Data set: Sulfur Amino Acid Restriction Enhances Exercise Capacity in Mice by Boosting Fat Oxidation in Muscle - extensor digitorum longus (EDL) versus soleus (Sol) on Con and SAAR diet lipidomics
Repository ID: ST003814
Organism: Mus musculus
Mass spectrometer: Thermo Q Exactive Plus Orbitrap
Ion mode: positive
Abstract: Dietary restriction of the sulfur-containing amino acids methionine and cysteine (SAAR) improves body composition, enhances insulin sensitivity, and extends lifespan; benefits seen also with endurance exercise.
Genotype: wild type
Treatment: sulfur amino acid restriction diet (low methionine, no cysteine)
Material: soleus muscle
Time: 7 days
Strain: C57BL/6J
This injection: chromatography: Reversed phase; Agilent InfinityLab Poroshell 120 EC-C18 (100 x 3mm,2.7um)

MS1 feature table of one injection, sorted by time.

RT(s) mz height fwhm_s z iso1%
1019 772.614 8.6e4 11 - -
1020 619.527 3.2e5 10 1 39
1020 630.617 2.6e5 10 1 52
1020 535.545 1.6e5 22 - -
1020 622.648 8.3e4 20 - -
1020 446.289 8.0e4 10 - -
1022 696.649 1.5e5 14 - -
1022 782.697 1.1e5 100 - -
1022 639.582 9.8e4 29 - -
1022 475.414 9.7e4 8 - -
1022 736.817 9.6e4 38 - -
1022 552.571 9.5e4 25 - -
1022 847.732 9.2e4 32 - -
1022 590.493 7.3e4 7 - -
1023 645.543 1.0e5 8 - -
1023 339.289 9.9e4 8 - -
1023 516.208 9.5e4 21 - -
1023 386.341 8.4e4 8 - -
1025 763.468 5.6e5 13 1 44
1025 414.269 9.2e4 29 - -
1025 795.707 7.1e4 18 - -
1026 710.627 1.6e5 8 - -
1026 682.598 1.4e5 7 - -
1026 549.560 1.2e5 18 - -
1026 605.550 1.1e5 11 - -
1026 614.494 8.6e4 7 - -
1026 289.292 8.4e4 10 - -
1027 792.670 4.0e5 13 1 57
1027 724.645 2.9e5 10 1 58
1027 846.291 1.7e5 8 - -
1027 738.661 9.7e4 7 - -
1027 659.522 9.6e4 6 - -
1027 675.677 8.9e4 18 - -
1027 438.227 7.6e4 18 - -
1029 501.430 2.4e5 10 - -
1029 566.586 1.2e5 24 - -
1029 703.766 7.7e4 32 - -
1030 666.601 3.8e5 22 - -
1030 668.653 1.3e5 8 - -
1030 655.483 1.2e5 6 - -
1032 312.362 1.0e5 43 - -
1032 706.741 8.9e4 18 - -
1032 774.354 8.8e4 6 - -
1032 272.185 8.2e4 14 - -
1032 544.493 8.0e4 6 - -
1032 626.591 6.9e4 14 - -
1033 756.425 5.5e5 13 1 20
1033 788.751 2.9e5 18 - -
1033 995.911 2.4e5 14 1 93
1033 795.473 1.3e5 15 - -
1033 823.506 1.3e5 13 - -
1033 412.188 1.0e5 14 - -
1033 327.201 8.2e4 70 - -
1033 263.236 7.7e4 21 - -
1034 636.628 3.4e5 10 - -
1034 586.462 1.8e5 14 - -
1034 600.478 1.7e5 27 1 61
1034 778.799 9.3e4 18 - -
1034 728.586 9.0e4 45 - -
1034 592.508 7.3e4 11 - -
1034 707.405 6.6e4 15 - -
1036 621.629 1.6e5 13 - -
1036 878.889 1.3e5 29 1 72
1036 642.567 1.1e5 8 - -
1036 352.320 9.6e4 53 - -
1036 490.337 8.5e4 17 - -
1037 666.566 4.1e5 13 1 46
1037 685.539 2.2e5 11 - -
1037 586.540 9.7e4 27 - -
1037 647.643 7.8e4 17 - -
1037 580.602 6.9e4 10 - -
1039 736.645 2.2e5 21 1 57
1039 256.263 8.8e4 80 - -
1040 750.660 5.6e5 10 1 49
1040 536.576 3.3e5 8 1 45
1040 762.659 2.9e5 13 1 42
1040 837.615 2.0e5 8 - -
1040 938.736 1.5e5 7 - -
1040 610.624 8.6e4 11 - -
1040 847.756 8.5e4 25 - -
1041 924.720 2.3e5 8 1 78
1041 620.518 7.8e4 7 - -
1043 697.537 1.3e5 10 - -
1043 675.554 9.8e4 8 - -
1043 702.211 9.4e4 20 - -
1043 388.253 8.4e4 14 - -
1043 784.763 8.3e4 8 - -
1043 718.597 7.3e4 10 - -
1044 614.274 8.9e4 32 - -
1044 688.983 8.7e4 45 - -
1044 279.231 8.7e4 25 - -
1046 336.325 2.3e5 239 - -
1046 574.461 2.0e5 25 - -
1046 668.582 1.8e5 11 - -
1046 598.540 1.1e5 7 - -
1046 711.551 9.2e4 6 - -
1046 547.288 7.8e4 13 - -
1047 776.676 3.7e5 8 1 50
1047 565.602 1.5e5 6 - -
1047 490.461 1.4e5 6 - -
1047 734.629 1.3e5 6 - -
1047 540.447 1.1e5 76 - -
1047 876.874 7.7e4 8 - -
1047 638.643 7.4e4 10 - -
1048 819.737 6.6e5 186 - -
1048 748.790 1.7e5 21 - -
1048 369.351 1.1e5 31 - -
1048 399.357 9.7e4 41 - -
1048 849.671 9.5e4 6 - -
1048 289.292 9.1e4 11 - -
1048 603.496 8.9e4 10 - -
1048 684.561 8.5e4 10 - -
1048 664.644 8.4e4 18 - -
1048 701.026 8.2e4 25 - -
1048 807.571 7.6e4 8 - -
1048 568.566 6.9e4 15 - -
1050 905.908 2.2e5 64 - -
1050 920.311 2.0e5 8 1 86
1050 591.496 1.7e5 28 - -
1050 893.908 9.1e4 20 - -
1051 650.644 6.5e5 11 1 43
1051 767.443 3.7e5 13 1 34
1051 556.529 1.3e5 8 - -
1051 712.679 1.2e5 13 - -
1051 717.784 1.1e5 28 - -
1051 432.295 8.0e4 13 - -
1051 772.613 7.7e4 29 - -
1053 694.599 3.6e5 11 1 51
1053 632.633 2.0e5 10 - -
1053 736.766 1.1e5 55 - -
1053 836.734 9.4e4 22 - -
1053 585.240 9.1e4 55 - -
1053 558.509 9.0e4 14 - -
1053 689.981 9.0e4 17 - -
1054 732.613 6.8e5 10 1 43
1054 778.535 6.0e5 10 1 55
1054 752.519 5.5e5 10 1 53
1054 724.488 4.1e5 10 1 52
1054 623.368 3.6e5 8 1 40
1054 463.450 1.3e5 6 - -
1054 641.598 1.2e5 63 - -
1056 647.558 4.7e5 10 1 38
1056 341.304 3.5e5 13 1 24
1056 904.905 3.3e5 70 - -
1056 590.493 2.4e5 25 - -
1056 625.576 1.6e5 11 - -
1056 671.637 1.1e5 11 - -
1056 593.942 1.1e5 83 - -
1056 719.621 9.1e4 38 - -
1056 480.396 8.6e4 20 - -
1056 596.509 7.6e4 13 - -
1057 726.660 3.3e5 11 1 56
1057 648.607 2.5e5 8 1 60
1057 712.643 1.6e5 11 - -
1057 724.681 1.4e5 8 - -
1057 724.729 1.2e5 133 - -
1057 563.575 1.1e5 27 - -
1057 580.602 9.8e4 15 - -
1057 636.665 7.4e4 17 - -
1058 904.760 1.6e5 15 1 61
1058 589.481 1.4e5 28 - -
1058 610.624 8.9e4 18 - -
1060 791.499 4.7e5 13 1 45
1060 799.694 1.2e5 155 - -
1060 817.722 9.9e4 57 - -
1060 490.316 9.2e4 20 - -
1060 283.282 8.2e4 11 - -
1060 383.315 8.1e4 7 - -
1061 720.612 2.5e5 17 1 42
1061 930.920 1.6e5 55 1 67
1061 696.686 1.3e5 8 - -
1061 650.680 1.1e5 13 - -
1061 863.752 9.7e4 20 - -
1061 792.735 9.0e4 14 - -
1063 764.676 4.0e5 14 1 56
1063 738.660 3.9e5 11 1 49
1063 766.692 2.8e5 10 1 70
1063 687.553 1.9e5 7 - -
1063 838.748 1.8e5 10 1 55
1063 710.628 1.8e5 7 - -
1063 804.718 1.1e5 36 - -
1063 835.602 8.9e4 21 - -
1063 798.764 8.5e4 17 - -
1064 793.607 1.6e5 25 - -
1064 577.591 1.4e5 31 - -
1064 594.618 1.4e5 15 - -
1064 652.659 1.1e5 7 - -
1064 577.519 1.0e5 6 - -
1064 849.671 8.6e4 14 - -
1065 529.461 2.6e5 11 - -
1065 614.494 9.5e4 7 - -
1067 823.506 1.7e5 18 - -
1067 994.329 1.2e5 6 - -
1067 334.185 9.9e4 53 - -
1067 409.331 9.9e4 7 - -
1067 996.328 7.7e4 7 - -
1068 705.500 1.9e5 18 1 51
1068 727.565 1.9e5 8 1 53
1068 806.620 1.7e5 21 1 64
1068 930.775 1.5e5 14 1 63
